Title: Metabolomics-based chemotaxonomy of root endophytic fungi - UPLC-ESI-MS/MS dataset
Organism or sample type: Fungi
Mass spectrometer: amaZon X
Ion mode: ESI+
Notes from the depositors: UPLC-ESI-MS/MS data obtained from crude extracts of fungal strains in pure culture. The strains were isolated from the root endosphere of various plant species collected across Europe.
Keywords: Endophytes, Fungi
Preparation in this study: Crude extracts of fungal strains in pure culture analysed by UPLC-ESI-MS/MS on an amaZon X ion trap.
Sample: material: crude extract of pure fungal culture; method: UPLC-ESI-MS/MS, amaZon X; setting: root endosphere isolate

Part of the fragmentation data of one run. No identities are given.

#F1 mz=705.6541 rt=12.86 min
mz,intensity
686.4714,100
669.2651,85
396.1298,78
687.2537,63
557.0859,58
407.1066,52
661.4499,47
670.3616,47
479.1159,45
434.8969,43
601.3978,43
332.8351,40
526.3346,38
565.5173,36

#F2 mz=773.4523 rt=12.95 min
mz,intensity
515.1841,100
681.3597,75
682.3484,46
517.2169,36
753.5025,29
685.3992,29
599.4082,28
489.1173,27
516.1304,22
755.3667,21
615.4717,19
754.4822,19
433.0497,18
754.2234,18

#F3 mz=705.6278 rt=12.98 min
mz,intensity
526.3412,100
274.1403,33
275.0880,22
687.1617,19
489.0883,17
686.4907,16
563.2367,16
509.1569,16
669.1730,16
347.2096,14
508.2077,14
625.0630,13
292.0259,13
544.3427,13

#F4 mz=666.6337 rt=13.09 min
mz,intensity
283.1167,100
309.1292,83
284.1248,18
310.0546,9
583.0663,6
310.2370,6
311.1193,5
524.3473,4
384.1779,4
520.1060,3
281.0026,3
637.2394,3
387.0493,3
586.1997,3

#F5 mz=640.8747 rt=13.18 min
mz,intensity
283.1659,100
284.0876,14
311.0580,13
624.3394,10
581.3035,9
604.2247,7
557.0085,6
462.1801,5
362.9955,5
498.0533,5
382.1469,4
608.2408,4
522.1469,4
285.1284,4

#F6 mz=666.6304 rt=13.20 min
mz,intensity
283.1531,100
309.1051,71
310.2023,59
317.0607,41
647.4330,41
523.3669,39
632.2880,36
524.4507,34
409.0514,30
352.9899,30
619.1031,28
294.8655,26
631.3116,26
569.3659,24

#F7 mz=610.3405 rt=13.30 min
mz,intensity
527.1385,100
528.1954,41
529.0779,31
282.1520,22
283.0827,22
526.1848,17
590.4049,12
311.1339,9
433.0555,9
592.5533,8
592.1473,8
515.4592,8
415.3355,7
279.1161,7

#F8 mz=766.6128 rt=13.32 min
mz,intensity
748.4913,100
749.4335,58
512.1591,44
604.4648,27
685.1564,20
495.1268,17
748.6208,14
319.9651,14
747.5474,14
498.2092,14
339.0474,14
524.0599,13
731.4280,13
719.0541,12

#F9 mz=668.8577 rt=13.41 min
mz,intensity
311.1143,100
283.1479,85
312.1541,30
284.1028,21
633.3635,7
631.3906,4
634.3739,4
386.1312,3
463.1701,3
358.0505,2

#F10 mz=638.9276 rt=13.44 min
mz,intensity
311.1291,100
283.1187,97
312.1318,19
284.1170,16
313.1027,3
285.2520,2
356.2266,2

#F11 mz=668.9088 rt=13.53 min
mz,intensity
311.1284,100
283.1851,66
633.3801,64
587.9280,38
373.0409,28
629.3804,25
284.1493,24
642.2565,20
631.3032,17
630.4904,17
319.1985,16
508.1473,16
511.1282,15
556.2097,14

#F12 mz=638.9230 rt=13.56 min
mz,intensity
283.1355,100
311.1199,91
284.0510,29
579.2955,23
312.0001,19
478.0842,17
567.2570,15
356.2405,14
251.0219,14
475.2717,13
400.9284,13
270.9908,12
357.9907,12
396.0846,11

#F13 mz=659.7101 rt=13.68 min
mz,intensity
577.1848,100
578.1636,50
579.1697,15
505.1967,10
532.2722,10
507.0434,10
489.2004,7
506.0372,6
349.0094,6
587.3282,6
642.2224,5
504.9762,5
433.0844,5
577.5759,4

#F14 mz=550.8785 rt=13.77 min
mz,intensity
298.2156,100
531.1600,36
469.1972,35
339.2089,33
351.1008,21
466.9612,19
293.1156,17
520.0273,16
447.2717,15
241.0214,15
534.4930,14
342.9427,14
489.0842,13
296.0291,12

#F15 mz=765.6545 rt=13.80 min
mz,intensity
467.0211,100
507.1173,72
683.0521,42
508.1375,26
685.0427,24
468.0531,21
281.0467,15
320.9680,14
684.1356,12
665.4456,10
512.2051,9
603.2646,9
747.2366,8
647.5170,8

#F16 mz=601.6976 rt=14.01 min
mz,intensity
409.0224,100
231.1470,64
411.0530,60
271.8967,58
518.4683,52
521.1116,50
557.3962,49
542.1152,49
384.0533,48
433.2091,46
554.2416,43
348.8922,42
486.1472,40
268.2407,37

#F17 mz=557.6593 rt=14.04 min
mz,intensity
427.3367,100
451.3295,74
539.5993,70
540.3989,51
188.0209,46
328.1779,45
471.3352,39
513.1495,37
475.3338,37
330.2091,35
260.9284,35
476.1478,28
538.4907,25
313.2092,25

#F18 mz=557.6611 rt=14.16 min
mz,intensity
277.0849,100
372.0531,99
341.9282,70
248.9593,59
392.9952,56
286.9291,53
444.9131,41
539.2715,27
540.3664,25
169.1769,18
491.2713,18
367.9278,17
475.3018,15
383.9568,5

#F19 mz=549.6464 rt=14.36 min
mz,intensity
436.9246,100
437.1487,29
314.9484,26
437.9826,26
299.0120,22
157.0640,15
233.0530,11
198.8345,11
503.1662,11
502.7718,9
363.9912,8
324.8033,8
409.0536,7
404.2412,7

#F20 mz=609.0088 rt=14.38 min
mz,intensity
589.2855,100
429.1273,68
296.8655,65
227.8967,63
592.2407,58
568.1471,50
525.1469,42
380.9601,39
352.3655,36
540.2095,34
412.8835,30
592.5922,29
245.0842,27
437.2086,25

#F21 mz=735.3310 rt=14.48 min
mz,intensity
654.1085,100
501.1676,76
502.1935,54
520.1506,45
654.3631,34
653.1376,34
655.3063,26
651.0804,24
653.6869,24
533.8215,22
664.3970,20
711.9907,20
385.1161,19
704.6158,17

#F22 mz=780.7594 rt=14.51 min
mz,intensity
764.3376,100
778.8694,96
520.0793,95
762.4594,91
504.0363,88
499.2408,87
653.1469,79
502.1737,76
531.2406,76
637.4664,75
479.0842,69
720.4299,68
778.4592,65
500.1665,62

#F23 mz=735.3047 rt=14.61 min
mz,intensity
653.2978,100
654.3199,81
655.3433,24
730.6469,5
533.0230,4
635.0530,4
636.2382,3
651.1893,3
652.1807,3
732.6088,3
502.3432,3
435.1417,3
652.8342,3
733.4142,3

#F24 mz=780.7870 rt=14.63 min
mz,intensity
739.2532,100
698.0591,80
761.3675,79
638.3658,77
663.2405,77
469.9905,74
609.1164,67
411.9593,50
441.9950,48
498.1154,47
316.8972,45
467.0840,45
699.8738,44
354.7719,44

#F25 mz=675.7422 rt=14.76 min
mz,intensity
541.2139,100
419.0097,62
542.1700,31
390.9117,15
262.9734,14
657.4985,13
556.0844,12
511.2082,11
306.9591,11
256.8657,11
594.6471,11
656.7405,9
278.8965,9
391.0796,8

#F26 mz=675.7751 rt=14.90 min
mz,intensity
418.9655,100
541.1331,79
657.6469,44
261.0844,38
588.3588,29
393.9940,29
617.3657,28
553.2720,28
592.1105,26
542.1470,25
263.1180,24
463.1469,19
614.4596,16
330.9900,15

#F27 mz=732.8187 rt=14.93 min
mz,intensity
653.3077,100
454.1649,56
654.4141,30
480.1208,28
472.1454,21
652.9445,9
644.3986,8
590.3152,6
235.9551,6
636.3876,6
533.0235,6
635.3422,5
701.5531,5
498.1877,4

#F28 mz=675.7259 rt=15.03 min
mz,intensity
262.9594,100
434.0529,87
593.2449,75
541.1051,71
639.4594,66
549.1183,66
593.3949,52
616.4908,51
611.3037,51
395.3771,47
333.8972,45
538.0220,41
658.2452,30
657.3348,30

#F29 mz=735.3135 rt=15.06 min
mz,intensity
456.1758,100
474.1783,54
478.1770,44
457.2393,33
235.9763,18
496.1147,15
475.2411,13
480.1709,10
479.1703,10
655.2528,8
454.1450,8
452.0836,6
498.1876,6
481.1190,5

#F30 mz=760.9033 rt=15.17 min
mz,intensity
482.2108,100
480.1757,79
478.1815,70
498.1851,54
500.2467,44
496.0781,25
236.0050,24
483.1224,21
479.1709,18
499.2149,16
481.0885,13
744.5447,13
483.2874,12
659.4611,10

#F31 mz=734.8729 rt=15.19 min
mz,intensity
456.1681,100
478.1822,58
474.1697,54
457.1948,40
496.2078,25
497.2021,23
235.9621,19
475.1431,18
479.1420,17
369.0679,15
458.2101,12
654.2549,12
634.0569,10
454.1593,8

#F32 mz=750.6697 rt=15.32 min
mz,intensity
481.3343,100
496.0709,99
493.0531,80
569.2097,76
331.0530,74
322.9908,67
588.3439,60
497.1647,49
693.3654,45
524.1797,42
496.2998,41
667.1531,40
732.3961,29
669.3335,26

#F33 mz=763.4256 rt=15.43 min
mz,intensity
681.2695,100
682.3281,93
529.1742,63
547.1618,49
530.2415,45
548.1822,44
413.1529,23
683.3361,20
546.8461,17
680.6912,14
681.6932,12
681.4520,11
696.2452,10
561.1462,8

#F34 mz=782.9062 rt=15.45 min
mz,intensity
520.2209,100
602.4285,70
765.3969,60
613.1826,54
499.1471,40
502.3990,39
722.1797,35
513.1787,34
698.6468,33
639.2102,28
611.4755,25
680.6774,24
416.8974,24
699.3964,24

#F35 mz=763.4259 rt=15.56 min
mz,intensity
719.4130,100
621.2573,82
622.2880,51
434.1783,47
621.4536,39
683.4079,22
551.0842,21
721.2944,19
361.1781,13
720.0444,11
479.2404,11
720.4896,11
440.0845,10
743.3038,9

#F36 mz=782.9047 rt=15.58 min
mz,intensity
427.9281,100
612.3347,63
764.4593,61
439.1493,56
503.1786,53
723.3034,52
461.7411,45
741.3037,42
749.4286,38
501.2407,38
601.3665,35
610.3348,32
685.3654,32
644.2404,30

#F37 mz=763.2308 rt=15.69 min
mz,intensity
681.3505,100
682.3660,47
683.3189,14
561.2362,6
680.7385,3
547.1050,2
684.4111,2
562.0468,2

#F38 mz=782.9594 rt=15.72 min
mz,intensity
439.0798,100
529.3185,98
440.9281,65
502.1154,64
504.0670,49
781.4280,47
290.1156,46
734.5547,40
613.3711,38
715.2723,37
702.3657,36
444.9598,36
383.1477,34
680.7404,33

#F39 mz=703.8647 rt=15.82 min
mz,intensity
569.2414,100
563.4381,82
418.9299,75
564.2553,20
419.9809,15
262.9734,13
685.5587,12
570.2419,11
376.9346,11
564.5644,8
502.9905,8
589.2764,8
470.4592,8
448.0847,7

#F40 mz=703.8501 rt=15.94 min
mz,intensity
563.4213,100
564.4279,48
567.9282,38
649.2104,26
619.0223,24
531.1301,21
561.7444,18
621.2089,17
621.5568,17
570.1484,16
569.1649,16
389.0219,16
615.6471,14
635.2701,14

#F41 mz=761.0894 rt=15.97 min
mz,intensity
482.1984,100
681.3353,86
480.1796,79
500.2649,46
498.2082,25
682.3668,23
672.4250,21
483.1654,17
235.9791,16
561.2098,11
501.2886,11
621.3568,7
759.4187,7
671.2735,7

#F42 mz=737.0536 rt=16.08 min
mz,intensity
456.1979,100
480.1816,40
474.1787,39
236.0041,17
457.1251,16
481.1813,15
498.1931,12
475.2128,9
482.1772,7
454.1055,6
499.1680,5
412.2447,3
457.2881,3
473.2665,2

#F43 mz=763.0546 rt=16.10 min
mz,intensity
482.1982,100
500.2301,62
480.1961,58
483.2227,29
498.2577,27
481.1485,22
236.0465,15
501.2770,13
484.2317,7
484.0564,7
499.1496,5
500.9750,4
681.3405,3
682.2675,3

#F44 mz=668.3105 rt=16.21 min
mz,intensity
587.3055,100
586.3141,63
588.3671,16
651.3466,5
585.3336,4
531.1555,4
585.6574,3
589.3727,3
648.4596,2
666.6147,2

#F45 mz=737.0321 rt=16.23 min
mz,intensity
456.1893,100
480.1862,49
474.1831,44
457.1799,25
481.1361,16
498.2114,16
475.2054,14
236.0439,13
482.1688,5
472.1567,4
237.0497,3
499.2296,3
458.1597,2
412.1124,2

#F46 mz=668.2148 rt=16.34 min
mz,intensity
587.3721,100
586.3265,58
435.8656,37
588.1764,31
651.2094,25
632.3661,23
423.0218,19
585.9123,19
650.3064,19
346.7159,17
412.0843,17
482.4210,16
538.0526,13
456.0360,12

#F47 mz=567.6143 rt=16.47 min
mz,intensity
403.0531,100
548.3341,28
396.0846,28
484.3034,22
486.8338,18
372.2399,16
375.0834,13
395.1795,5

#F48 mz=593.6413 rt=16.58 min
mz,intensity
576.4910,100
439.2094,72
518.2102,60
421.9280,58
315.1768,46
515.1830,36
233.8347,28
520.2087,27
284.8325,20
327.0804,12
338.9490,5

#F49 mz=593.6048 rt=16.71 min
mz,intensity
577.2405,100
270.8655,74
339.0637,69
370.9904,66
546.0851,55
527.1801,53
491.2409,45
336.1474,40
194.8966,38
548.1163,36
560.3961,35
226.8639,33
319.0516,21
279.0830,20

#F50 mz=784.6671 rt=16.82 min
mz,intensity
410.0219,100
501.1231,43
460.9595,39
527.3034,38
639.4279,37
698.4581,32
765.0534,28
746.8966,24
574.3661,23
647.1471,21
737.3350,20
473.1468,20
523.2404,20
680.4907,19

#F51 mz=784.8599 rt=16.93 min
mz,intensity
697.4296,100
504.1532,94
780.5734,84
501.1498,69
727.3342,69
779.4062,69
702.2775,69
503.1805,57
523.0846,56
722.4474,56
522.1769,54
582.3063,51
520.0978,47
695.5219,45

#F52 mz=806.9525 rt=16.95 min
mz,intensity
747.4144,100
623.4031,94
624.3872,36
748.3988,32
749.5363,13
625.3245,8
791.8351,5
601.4133,4
787.6158,4
507.0537,3
465.0373,3
577.2631,3
621.3652,2
723.3281,2

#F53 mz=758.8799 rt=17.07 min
mz,intensity
479.1886,100
739.4249,92
577.5873,41
671.4123,25
502.0948,23
673.2717,21
633.2926,20
615.3035,20
480.1446,20
735.1319,19
757.3400,19
482.2369,18
587.2744,17
503.1859,16

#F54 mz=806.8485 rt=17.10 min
mz,intensity
747.3945,100
623.4028,95
624.4059,53
748.3808,31
749.3820,9
625.4283,8
601.4530,8
610.2720,3
527.2241,3
632.0532,3
599.3969,3
723.0161,2
661.1476,2
749.5491,2

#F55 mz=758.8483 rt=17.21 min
mz,intensity
739.5262,100
740.4384,80
739.1469,44
738.4904,43
738.9644,35
618.2141,34
634.2269,32
741.4328,31
369.1468,31
575.6398,27
649.1782,26
460.9281,26
477.1474,24
502.0222,23

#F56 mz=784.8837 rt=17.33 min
mz,intensity
502.1426,100
779.0533,72
522.0900,69
601.5671,57
780.5297,54
723.1693,53
598.3189,44
529.2245,43
767.3038,37
782.2960,35
684.3972,31
628.3973,31
779.5902,31
699.4633,31

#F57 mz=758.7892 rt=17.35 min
mz,intensity
739.5201,100
740.4977,85
297.8968,65
269.0960,48
436.0219,40
717.3973,39
559.3664,36
634.2108,36
677.8683,17
573.4277,16
575.6774,16
561.3973,15
677.3257,13
477.9910,12

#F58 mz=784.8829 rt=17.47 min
mz,intensity
502.1437,100
504.0779,70
739.3129,51
700.4279,34
530.1498,34
601.6195,33
361.0532,29
503.4638,28
613.4625,28
566.3031,26
703.9593,25
700.8385,21
491.1594,20
503.2133,17

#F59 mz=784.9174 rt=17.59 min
mz,intensity
404.8656,100
702.6816,57
522.0778,51
520.2071,37
720.6208,31
504.1823,29
701.4954,20
571.2413,12
655.4578,11
331.7701,9
527.6489,9
235.0524,8
760.6469,8
726.4570,7

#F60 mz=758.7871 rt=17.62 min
mz,intensity
670.2720,100
675.5853,46
740.7745,45
740.4284,30
479.0540,30
575.5263,19
475.2711,18
476.2714,18
575.2419,18
596.4264,16
503.0220,16
493.3357,15
616.3636,4

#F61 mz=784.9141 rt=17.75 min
mz,intensity
702.8640,100
602.0845,75
535.6467,41
502.2716,38
520.1819,36
525.0527,25
504.9599,19
504.3015,13
613.6770,12
525.4359,11
599.4899,11
700.3967,11
742.2983,7
